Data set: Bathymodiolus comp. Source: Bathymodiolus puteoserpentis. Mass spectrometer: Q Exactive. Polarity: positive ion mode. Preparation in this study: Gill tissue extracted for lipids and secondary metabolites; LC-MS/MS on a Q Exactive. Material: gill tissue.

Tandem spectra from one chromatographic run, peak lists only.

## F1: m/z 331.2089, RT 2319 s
Mass | intensity
--- | ---
331.2092 | 100
269.2670 | 90
302.8671 | 23
258.8773 | 20
98.9847 | 18
268.2636 | 14
270.2702 | 12
284.8565 | 6

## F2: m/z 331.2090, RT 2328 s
Mass | intensity
--- | ---
331.2090 | 100
269.2668 | 87
302.8670 | 22
98.9846 | 20
258.8771 | 17
268.2634 | 14
270.2698 | 13
284.8562 | 6

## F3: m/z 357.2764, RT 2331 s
Mass | intensity
--- | ---
296.2948 | 100
342.2399 | 13
297.2980 | 7
296.2249 | 6
66.9163 | 5
91.0579 | 4

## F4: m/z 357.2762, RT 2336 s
Mass | intensity
--- | ---
296.2949 | 100
342.2401 | 15
297.2985 | 7
296.2247 | 7
257.0998 | 5
57.0707 | 5
343.2325 | 4

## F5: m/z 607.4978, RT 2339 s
Mass | intensity
--- | ---
341.2364 | 100
359.2468 | 57
323.2243 | 21
342.2402 | 9
59.0500 | 4
360.2499 | 4

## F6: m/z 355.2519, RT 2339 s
Mass | intensity
--- | ---
341.2364 | 100
323.2245 | 21
342.2397 | 8
91.0582 | 6
57.0707 | 6
262.2528 | 6
209.9514 | 4
285.0099 | 4

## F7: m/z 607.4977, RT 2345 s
Mass | intensity
--- | ---
341.2364 | 100
359.2469 | 56
323.2245 | 19
342.2394 | 8

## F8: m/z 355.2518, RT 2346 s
Mass | intensity
--- | ---
341.2363 | 100
323.2245 | 20
342.2399 | 8
91.0580 | 7
57.0707 | 5
262.2528 | 5

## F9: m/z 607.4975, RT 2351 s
Mass | intensity
--- | ---
341.2364 | 100
359.2467 | 54
323.2242 | 20
342.2405 | 7
360.2507 | 5

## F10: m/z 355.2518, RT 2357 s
Mass | intensity
--- | ---
341.2365 | 100
84.9603 | 23
323.2244 | 21
342.2401 | 8
91.0581 | 7
262.2535 | 6
57.0708 | 6
102.9707 | 6
285.0096 | 5
69.0706 | 5
71.0863 | 4

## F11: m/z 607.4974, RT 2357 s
Mass | intensity
--- | ---
341.2364 | 100
359.2469 | 57
323.2243 | 21
342.2401 | 7
360.2502 | 6
59.0499 | 5
89.0603 | 4

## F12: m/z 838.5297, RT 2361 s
Mass | intensity
--- | ---
493.2062 | 100
367.3204 | 63
218.9392 | 47
247.9664 | 46
491.1920 | 30
259.9667 | 29
431.2491 | 27
221.9507 | 16
527.2113 | 14
509.2007 | 13
277.9770 | 13
480.2225 | 12
511.2177 | 10
747.3835 | 9

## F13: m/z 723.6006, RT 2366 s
Mass | intensity
--- | ---
723.5991 | 100
59.0499 | 4
587.6214 | 3
90.9773 | 2
317.1436 | 2
684.9277 | 2
263.8557 | 2
105.8491 | 2

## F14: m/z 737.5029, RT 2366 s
Mass | intensity
--- | ---
737.5013 | 100
601.0507 | 11
90.9770 | 10
59.0500 | 6
345.1752 | 5
135.9933 | 3
245.9358 | 3
277.7552 | 2

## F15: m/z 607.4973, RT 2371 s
Mass | intensity
--- | ---
341.2365 | 100
359.2466 | 59
323.2255 | 21
422.2604 | 16
59.0501 | 16
342.2410 | 10
421.2660 | 9
89.0603 | 8
90.9772 | 5
423.2658 | 4

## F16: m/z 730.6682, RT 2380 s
Mass | intensity
--- | ---
393.3344 | 100
184.0737 | 32
360.3246 | 7
59.0499 | 6
394.3386 | 6
101.0602 | 5
90.9771 | 4

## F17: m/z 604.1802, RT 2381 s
Mass | intensity
--- | ---
418.2661 | 100
422.2623 | 91
420.2634 | 86
421.2657 | 38
400.2560 | 35
402.2527 | 29
419.2696 | 29
404.2502 | 28
497.2043 | 23
576.1826 | 16
319.2987 | 16
302.8679 | 15
222.9348 | 14
345.1770 | 11

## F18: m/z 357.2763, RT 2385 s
Mass | intensity
--- | ---
296.2949 | 100
342.2400 | 9
297.2979 | 7
296.2255 | 7
57.0708 | 4

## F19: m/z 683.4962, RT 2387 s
Mass | intensity
--- | ---
373.2085 | 100
371.1929 | 24
391.2186 | 12
374.2130 | 7
97.1018 | 4
83.0862 | 4

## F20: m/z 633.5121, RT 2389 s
Mass | intensity
--- | ---
367.2522 | 100
349.2409 | 58
385.2632 | 16
347.1737 | 13
368.2545 | 11
377.2048 | 9
59.0499 | 6
90.9771 | 5
350.2453 | 5

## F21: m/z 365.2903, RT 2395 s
Mass | intensity
--- | ---
351.2743 | 100
363.1980 | 88
333.2617 | 21
352.2766 | 16
345.1775 | 13
338.8006 | 12
304.2227 | 11
361.1829 | 11
266.2478 | 9
101.0582 | 8
343.1613 | 6
359.1670 | 5

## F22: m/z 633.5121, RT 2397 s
Mass | intensity
--- | ---
367.2520 | 100
349.2409 | 45
385.2638 | 15
377.2034 | 11
368.2566 | 11
347.1725 | 8
59.0499 | 7
375.1948 | 6
350.2467 | 6

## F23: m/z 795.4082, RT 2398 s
Mass | intensity
--- | ---
373.2085 | 100
377.2038 | 87
375.2058 | 84
123.0243 | 40
376.2076 | 39
411.1030 | 28
371.1930 | 24
374.2121 | 19
795.4099 | 19
83.0861 | 10
395.2148 | 8
90.9773 | 7
378.2066 | 6
393.2152 | 5

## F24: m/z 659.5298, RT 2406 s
Mass | intensity
--- | ---
367.2518 | 100
375.2051 | 51
349.2408 | 49
373.1933 | 16
385.2623 | 14
368.2557 | 9
374.2130 | 8
59.0501 | 8
376.2070 | 7
393.2157 | 6
69.0706 | 5
350.2437 | 4

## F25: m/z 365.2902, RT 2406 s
Mass | intensity
--- | ---
351.2741 | 100
363.1979 | 81
333.2614 | 21
338.8011 | 14
361.1828 | 13
352.2762 | 13
304.2227 | 10
345.1766 | 10
266.2481 | 9
101.0600 | 7
359.1662 | 5
343.1595 | 4
274.8716 | 4

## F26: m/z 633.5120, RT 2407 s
Mass | intensity
--- | ---
367.2519 | 100
349.2406 | 43
377.2035 | 17
385.2620 | 14
368.2567 | 7
347.1741 | 7
350.2445 | 6
90.9772 | 6
59.0499 | 6
341.2369 | 5

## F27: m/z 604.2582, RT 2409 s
Mass | intensity
--- | ---
497.2053 | 100
420.2625 | 88
222.9356 | 88
418.2676 | 83
57.0707 | 76
375.2048 | 75
367.2527 | 75
59.0499 | 73
69.0707 | 72
251.9630 | 64
422.2621 | 63
373.2071 | 56
89.0605 | 56
95.0860 | 54

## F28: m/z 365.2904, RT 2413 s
Mass | intensity
--- | ---
351.2742 | 100
363.1980 | 86
333.2611 | 19
338.8012 | 16
352.2762 | 13
304.2225 | 13
266.2476 | 11
361.1818 | 11
345.1770 | 10
101.0602 | 10
343.1612 | 5
71.0863 | 5
90.9771 | 5
95.0860 | 4

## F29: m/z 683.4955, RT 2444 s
Mass | intensity
--- | ---
373.2082 | 100
371.1930 | 30
391.2175 | 15
67.0745 | 11
374.2115 | 8
59.0499 | 7

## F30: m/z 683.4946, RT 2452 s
Mass | intensity
--- | ---
373.2080 | 100
371.1921 | 32
391.2193 | 10
59.0500 | 10
83.0861 | 6
374.2108 | 5
90.9770 | 4
638.2169 | 4
164.0090 | 4

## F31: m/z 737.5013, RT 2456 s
Mass | intensity
--- | ---
737.5019 | 100
90.9775 | 5
59.0500 | 3
228.2013 | 2
148.8828 | 2

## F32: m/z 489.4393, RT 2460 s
Mass | intensity
--- | ---
489.4392 | 100
409.2288 | 1

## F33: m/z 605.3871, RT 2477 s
Mass | intensity
--- | ---
605.3878 | 100
90.9772 | 3
95.0859 | 2
583.2285 | 1
59.0499 | 1
57.0704 | 1
381.2744 | 1
525.3058 | 1
295.7684 | 1
84.9067 | 1
258.8932 | 1
162.1879 | 1
75.1029 | 1
257.9521 | 1

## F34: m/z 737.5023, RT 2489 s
Mass | intensity
--- | ---
737.5032 | 100
401.2238 | 7
90.9774 | 6
59.0500 | 4
89.0605 | 3
399.2245 | 2
601.0458 | 2
603.3168 | 2
254.1325 | 2
285.9720 | 2
72.0598 | 1

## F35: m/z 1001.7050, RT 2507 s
Mass | intensity
--- | ---
441.2978 | 100
583.3973 | 98
584.4006 | 13
442.3027 | 13

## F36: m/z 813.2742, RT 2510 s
Mass | intensity
--- | ---
324.8876 | 100
306.8772 | 54
184.0733 | 29
312.8878 | 29
322.8899 | 22
323.8912 | 21
294.8751 | 14
304.8782 | 13
262.8888 | 13
305.8801 | 10
583.3960 | 8
354.8988 | 8
336.8893 | 7
260.8894 | 7

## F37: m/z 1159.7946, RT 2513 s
Mass | intensity
--- | ---
583.3970 | 100
599.3917 | 95
584.3998 | 23
600.3951 | 12
581.3790 | 7
598.3797 | 7
597.3763 | 4

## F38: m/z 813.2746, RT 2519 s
Mass | intensity
--- | ---
324.8878 | 100
306.8769 | 58
312.8880 | 26
322.8898 | 26
184.0731 | 25
323.8917 | 23
262.8889 | 15
294.8759 | 15
304.8788 | 12
305.8820 | 11
583.3970 | 8
354.8997 | 7

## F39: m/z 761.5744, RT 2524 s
Mass | intensity
--- | ---
761.5751 | 100
184.0734 | 18
583.3987 | 6
59.0501 | 3
90.9772 | 2
416.7359 | 1
164.1101 | 1
96.0989 | 1
103.9413 | 1

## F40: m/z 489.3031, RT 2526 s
Mass | intensity
--- | ---
489.3010 | 100
409.2292 | 4
336.8031 | 3
362.7798 | 2
270.8768 | 1
340.7998 | 1
364.7783 | 1
445.2729 | 1
338.8004 | 1
334.8058 | 1
176.9913 | 1
257.0541 | 1
373.1387 | 1
377.1870 | 1

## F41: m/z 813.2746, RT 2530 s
Mass | intensity
--- | ---
324.8875 | 100
306.8774 | 47
184.0730 | 27
322.8906 | 22
323.8924 | 20
312.8883 | 19
294.8770 | 14
262.8883 | 12
583.3965 | 10
304.8784 | 6
325.8889 | 6
59.0499 | 6
307.8794 | 5
354.8978 | 4

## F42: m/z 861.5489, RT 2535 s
Mass | intensity
--- | ---
583.3972 | 100
301.1408 | 59
584.4003 | 14
302.1443 | 4
583.3080 | 4

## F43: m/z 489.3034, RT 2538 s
Mass | intensity
--- | ---
489.3008 | 100
336.8014 | 4
409.2297 | 4
362.7813 | 2
445.2662 | 2
272.8729 | 2
334.8053 | 2
338.7983 | 2
364.7782 | 2
366.7754 | 1
377.1866 | 1
270.8764 | 1
176.9920 | 1
340.7988 | 1

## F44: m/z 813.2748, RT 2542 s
Mass | intensity
--- | ---
324.8878 | 100
306.8765 | 62
322.8900 | 23
323.8924 | 20
312.8878 | 20
184.0740 | 17
304.8803 | 16
262.8886 | 8
294.8773 | 8
59.0500 | 7
90.9773 | 7
583.3981 | 6
305.8820 | 5
486.5509 | 5

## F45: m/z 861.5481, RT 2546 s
Mass | intensity
--- | ---
583.3970 | 100
301.1414 | 49
584.4007 | 16
90.9772 | 5

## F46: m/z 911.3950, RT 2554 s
Mass | intensity
--- | ---
583.3967 | 100
584.3996 | 37
350.9875 | 10
585.4033 | 9
576.7979 | 7

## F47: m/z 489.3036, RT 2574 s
Mass | intensity
--- | ---
489.3004 | 100
336.8030 | 4
409.2283 | 4
362.7827 | 3
66.9878 | 3
364.7773 | 2
366.7764 | 2
445.2652 | 2
340.7968 | 2
334.8051 | 1
270.8757 | 1
66.9839 | 1
272.8717 | 1
373.1370 | 1

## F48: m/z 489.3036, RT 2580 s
Mass | intensity
--- | ---
489.3011 | 100
336.8049 | 4
409.2266 | 3
362.7792 | 3
340.7976 | 2
334.8049 | 2
338.7995 | 2
366.7777 | 2
364.7791 | 1
270.8768 | 1
272.8736 | 1
445.2667 | 1
90.9770 | 1
446.2733 | 1

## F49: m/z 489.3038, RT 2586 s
Mass | intensity
--- | ---
489.3012 | 100
409.2297 | 5
336.8033 | 4
362.7820 | 3
340.7974 | 2
366.7768 | 2
334.8023 | 2
338.7997 | 2
272.8728 | 2
364.7804 | 1
445.2687 | 1
270.8777 | 1
90.9769 | 1
257.0525 | 1

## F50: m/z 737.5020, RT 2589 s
Mass | intensity
--- | ---
737.5038 | 100
90.9772 | 10
59.0499 | 4
80.9484 | 3
120.9666 | 2
229.9431 | 2
401.0387 | 2
629.6810 | 2
291.8993 | 2
583.7083 | 2
359.3513 | 2
164.8756 | 2

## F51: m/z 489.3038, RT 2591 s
Mass | intensity
--- | ---
489.3010 | 100
409.2273 | 5
336.8037 | 4
362.7827 | 3
66.9477 | 2
364.7786 | 2
366.7766 | 2
340.7968 | 2
90.9767 | 2
334.8061 | 2
445.2687 | 1
270.8770 | 1
338.8006 | 1
272.8719 | 1

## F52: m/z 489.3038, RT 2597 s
Mass | intensity
--- | ---
489.3011 | 100
409.2281 | 4
362.7834 | 3
340.7975 | 2
336.8009 | 2
364.7781 | 2
270.8762 | 2
445.2702 | 2
90.9770 | 1
272.8746 | 1
431.1757 | 1
366.7773 | 1
429.2822 | 1
373.1359 | 1

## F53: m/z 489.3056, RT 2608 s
Mass | intensity
--- | ---
489.3008 | 100
409.2293 | 4
336.8016 | 3
362.7832 | 3
340.7968 | 2
366.7768 | 2
334.8043 | 2
272.8723 | 2
90.9768 | 2
364.7788 | 2
338.7996 | 1
270.8764 | 1
445.2694 | 1
363.7838 | 1

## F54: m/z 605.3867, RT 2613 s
Mass | intensity
--- | ---
605.3879 | 100
90.9771 | 2
278.2480 | 2
158.8383 | 1
59.0499 | 1
364.7775 | 1
95.0860 | 1
133.9332 | 1
114.9018 | 1
422.6812 | 1
167.1276 | 1
62.9828 | 1

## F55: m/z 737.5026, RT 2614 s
Mass | intensity
--- | ---
737.5019 | 100
90.9772 | 9
59.0501 | 4
598.4111 | 2
265.9581 | 2
306.8862 | 2

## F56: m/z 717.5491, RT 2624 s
Mass | intensity
--- | ---
717.5519 | 100
184.0748 | 10
59.0501 | 8
101.0606 | 5
90.9774 | 2
89.0607 | 2
528.5331 | 1
87.9361 | 1
263.7962 | 1

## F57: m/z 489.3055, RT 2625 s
Mass | intensity
--- | ---
489.3006 | 100
409.2285 | 5
336.8031 | 4
67.0796 | 3
362.7814 | 2
364.7801 | 2
338.8002 | 2
340.7949 | 2
270.8760 | 2
334.8052 | 2
366.7752 | 2
272.8727 | 2
90.9771 | 1
318.3146 | 1

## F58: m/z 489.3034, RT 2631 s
Mass | intensity
--- | ---
489.3011 | 100
409.2294 | 4
336.8042 | 4
364.7773 | 2
362.7809 | 2
366.7777 | 2
334.8029 | 2
340.7985 | 2
90.9770 | 2
338.7999 | 1
272.8737 | 1
410.2331 | 1
270.8765 | 1
365.2007 | 1

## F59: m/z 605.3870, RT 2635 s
Mass | intensity
--- | ---
605.3883 | 100
278.2477 | 3
90.9774 | 2
364.7802 | 2
59.0498 | 2
109.1008 | 1
81.0705 | 1
69.0706 | 1
80.9480 | 1
602.4217 | 1
178.1133 | 1
100.8545 | 1
87.0522 | 1

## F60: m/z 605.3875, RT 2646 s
Mass | intensity
--- | ---
605.3875 | 100
90.9771 | 5
338.2516 | 1
578.2252 | 1
342.7969 | 1
78.0602 | 1
467.1227 | 1
305.1753 | 1
202.8626 | 1
81.0788 | 1
81.0699 | 1
76.0107 | 1
87.9739 | 1
52.0338 | 1

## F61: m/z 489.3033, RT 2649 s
Mass | intensity
--- | ---
489.3003 | 100
336.8033 | 5
409.2277 | 4
362.7798 | 2
366.7764 | 2
364.7783 | 2
340.7971 | 2
338.7996 | 2
334.8035 | 2
270.8752 | 2
272.8728 | 1
360.7844 | 1
429.2851 | 1
445.2674 | 1

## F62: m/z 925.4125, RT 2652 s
Mass | intensity
--- | ---
597.4128 | 100
598.4169 | 39
599.4194 | 7
650.7244 | 4

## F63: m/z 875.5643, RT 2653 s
Mass | intensity
--- | ---
597.4125 | 100
598.4161 | 22
301.1408 | 19

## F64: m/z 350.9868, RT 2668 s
Mass | intensity
--- | ---
290.2455 | 100
101.0602 | 68
350.9873 | 41
274.9791 | 38
139.0152 | 33
272.9832 | 14
317.1446 | 12
315.1299 | 9
196.9746 | 9
109.1017 | 5
59.0499 | 5
97.1017 | 5
57.0707 | 4

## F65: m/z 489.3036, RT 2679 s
Mass | intensity
--- | ---
489.3005 | 100
409.2294 | 5
362.7828 | 4
336.8007 | 2
340.7976 | 2
366.7767 | 2
270.8758 | 2
364.7797 | 2
90.9768 | 2
338.8011 | 1
57.0707 | 1
334.8058 | 1
272.8732 | 1
445.2669 | 1

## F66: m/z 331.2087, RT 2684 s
Mass | intensity
--- | ---
331.2090 | 100
269.2668 | 86
302.8670 | 27
258.8771 | 21
98.9846 | 14
268.2635 | 13
270.2699 | 12
284.8561 | 7
240.8665 | 4

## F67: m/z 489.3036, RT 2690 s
Mass | intensity
--- | ---
489.3006 | 100
409.2302 | 4
336.8020 | 3
362.7799 | 2
364.7783 | 2
334.8033 | 2
338.7995 | 2
366.7775 | 2
90.9767 | 2
340.7973 | 2
360.7827 | 1
429.2763 | 1
270.8764 | 1
367.7764 | 1

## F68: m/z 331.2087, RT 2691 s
Mass | intensity
--- | ---
331.2090 | 100
269.2668 | 84
302.8669 | 27
258.8773 | 22
98.9846 | 17
268.2634 | 12
270.2700 | 12
284.8567 | 7
240.8668 | 4

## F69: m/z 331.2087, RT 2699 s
Mass | intensity
--- | ---
331.2089 | 100
269.2668 | 84
302.8669 | 26
258.8771 | 22
98.9846 | 16
268.2634 | 12
270.2699 | 11
284.8561 | 7
240.8662 | 4

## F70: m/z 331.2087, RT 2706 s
Mass | intensity
--- | ---
331.2090 | 100
269.2669 | 85
302.8671 | 28
258.8772 | 24
98.9846 | 15
268.2635 | 13
270.2701 | 12
284.8563 | 8
240.8666 | 4

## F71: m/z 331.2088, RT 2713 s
Mass | intensity
--- | ---
331.2090 | 100
269.2668 | 89
302.8669 | 26
258.8772 | 22
98.9846 | 20
268.2634 | 13
270.2700 | 13
284.8565 | 7
240.8661 | 4

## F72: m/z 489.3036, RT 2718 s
Mass | intensity
--- | ---
489.3007 | 100
409.2295 | 4
336.8040 | 4
366.7774 | 2
340.7967 | 2
362.7809 | 2
270.8759 | 2
338.8009 | 2
364.7775 | 1
429.2800 | 1
90.9768 | 1
383.2117 | 1
334.8060 | 1
272.8714 | 1

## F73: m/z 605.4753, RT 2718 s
Mass | intensity
--- | ---
605.4758 | 100
295.2246 | 39
90.9772 | 22
311.2599 | 19
351.2490 | 9
308.2956 | 8
280.2641 | 7
59.0500 | 6
257.8492 | 6
366.7799 | 5
376.8282 | 5
246.0267 | 5
221.0833 | 4
97.8524 | 4

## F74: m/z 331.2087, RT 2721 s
Mass | intensity
--- | ---
331.2090 | 100
269.2669 | 92
302.8672 | 25
258.8773 | 22
98.9847 | 18
268.2635 | 14
270.2700 | 13
284.8568 | 6
240.8668 | 4

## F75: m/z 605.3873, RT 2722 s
Mass | intensity
--- | ---
605.3883 | 100
295.2247 | 11
311.2595 | 5
90.9769 | 5
351.2497 | 2
280.2648 | 2
308.2931 | 2
364.7846 | 1
242.9523 | 1
356.8288 | 1
80.9482 | 1
494.4291 | 1
196.9644 | 1

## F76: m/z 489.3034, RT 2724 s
Mass | intensity
--- | ---
489.3004 | 100
336.8030 | 5
409.2296 | 4
362.7806 | 2
340.7982 | 2
366.7756 | 2
364.7788 | 2
270.8752 | 2
334.8029 | 2
90.9769 | 1
272.8732 | 1
338.8004 | 1
363.7837 | 1
337.8029 | 1

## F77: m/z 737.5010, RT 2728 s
Mass | intensity
--- | ---
737.5025 | 100
90.9772 | 12
59.0499 | 4
276.2889 | 2
324.8844 | 2

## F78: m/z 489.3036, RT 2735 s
Mass | intensity
--- | ---
489.3004 | 100
336.8024 | 4
409.2281 | 3
362.7815 | 3
340.7993 | 2
366.7753 | 2
364.7777 | 2
270.8764 | 2
338.7992 | 2
272.8731 | 2
334.8054 | 2
90.9770 | 1
445.2680 | 1
363.7824 | 1

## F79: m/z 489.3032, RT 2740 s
Mass | intensity
--- | ---
489.3003 | 100
409.2275 | 4
336.8034 | 4
362.7839 | 3
338.8015 | 3
366.7766 | 2
334.8029 | 2
270.8756 | 2
340.7972 | 2
364.7777 | 2
90.9766 | 2
95.0857 | 1
360.7819 | 1

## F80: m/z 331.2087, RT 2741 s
Mass | intensity
--- | ---
331.2089 | 100
269.2668 | 80
302.8669 | 28
258.8772 | 24
98.9846 | 16
268.2634 | 12
270.2698 | 12
284.8560 | 8
240.8660 | 4

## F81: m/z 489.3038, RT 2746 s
Mass | intensity
--- | ---
489.3010 | 100
336.8031 | 5
409.2299 | 5
362.7818 | 3
364.7791 | 2
366.7756 | 2
334.8048 | 2
338.8000 | 2
90.9770 | 2
340.7995 | 2
272.8730 | 2
66.9541 | 1
270.8765 | 1
66.9504 | 1

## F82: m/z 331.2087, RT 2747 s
Mass | intensity
--- | ---
331.2091 | 100
269.2669 | 84
302.8672 | 27
258.8773 | 23
98.9847 | 15
268.2637 | 13
270.2701 | 12
284.8564 | 6
240.8669 | 5

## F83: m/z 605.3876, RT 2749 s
Mass | intensity
--- | ---
605.3884 | 100
90.9771 | 3
59.0498 | 2
57.0703 | 2
509.4204 | 2
459.7803 | 2
89.0599 | 2
318.6844 | 2
354.8258 | 1
174.1510 | 1
109.1010 | 1
80.9483 | 1
194.1083 | 1

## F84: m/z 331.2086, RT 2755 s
Mass | intensity
--- | ---
331.2090 | 100
269.2668 | 86
302.8670 | 28
258.8773 | 23
98.9846 | 15
268.2635 | 13
270.2701 | 12
284.8566 | 7
240.8664 | 4

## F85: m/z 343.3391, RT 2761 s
Mass | intensity
--- | ---
282.2430 | 100
93.0357 | 45
91.0565 | 37
105.0719 | 16
77.0410 | 16
75.0254 | 15
282.2783 | 9
73.0462 | 9
119.0874 | 9
283.2458 | 8
97.1002 | 8
208.8766 | 8
79.0203 | 7
270.8763 | 7

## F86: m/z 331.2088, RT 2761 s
Mass | intensity
--- | ---
331.2090 | 100
269.2668 | 83
302.8671 | 27
258.8772 | 23
98.9846 | 16
268.2637 | 13
270.2697 | 11
284.8562 | 7
240.8669 | 4
303.8676 | 4

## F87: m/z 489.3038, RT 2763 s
Mass | intensity
--- | ---
489.3004 | 100
409.2280 | 5
336.8026 | 5
366.7766 | 3
362.7806 | 3
270.8757 | 2
272.8726 | 2
340.7968 | 2
364.7793 | 2
334.8048 | 2
338.8001 | 1
360.7845 | 1
90.9769 | 1
352.7888 | 1

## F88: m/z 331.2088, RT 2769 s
Mass | intensity
--- | ---
331.2089 | 100
269.2668 | 80
302.8671 | 25
258.8772 | 22
98.9846 | 17
268.2634 | 14
270.2697 | 12
284.8564 | 7
240.8663 | 4

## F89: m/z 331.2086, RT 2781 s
Mass | intensity
--- | ---
331.2089 | 100
269.2667 | 84
302.8669 | 27
258.8771 | 22
98.9846 | 15
268.2636 | 13
270.2699 | 13
284.8560 | 7
240.8664 | 4

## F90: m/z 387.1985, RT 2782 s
Mass | intensity
--- | ---
274.9529 | 100
287.1465 | 85
387.1971 | 56
149.0234 | 26
256.9418 | 22
212.9524 | 20
247.0943 | 15
263.0891 | 15
321.1404 | 7
60.0816 | 7
69.0705 | 7
90.9770 | 7
278.1124 | 6
292.9632 | 6

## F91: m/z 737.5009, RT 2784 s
Mass | intensity
--- | ---
737.5036 | 100
90.9769 | 9
124.9834 | 2
270.9990 | 2
59.0500 | 2
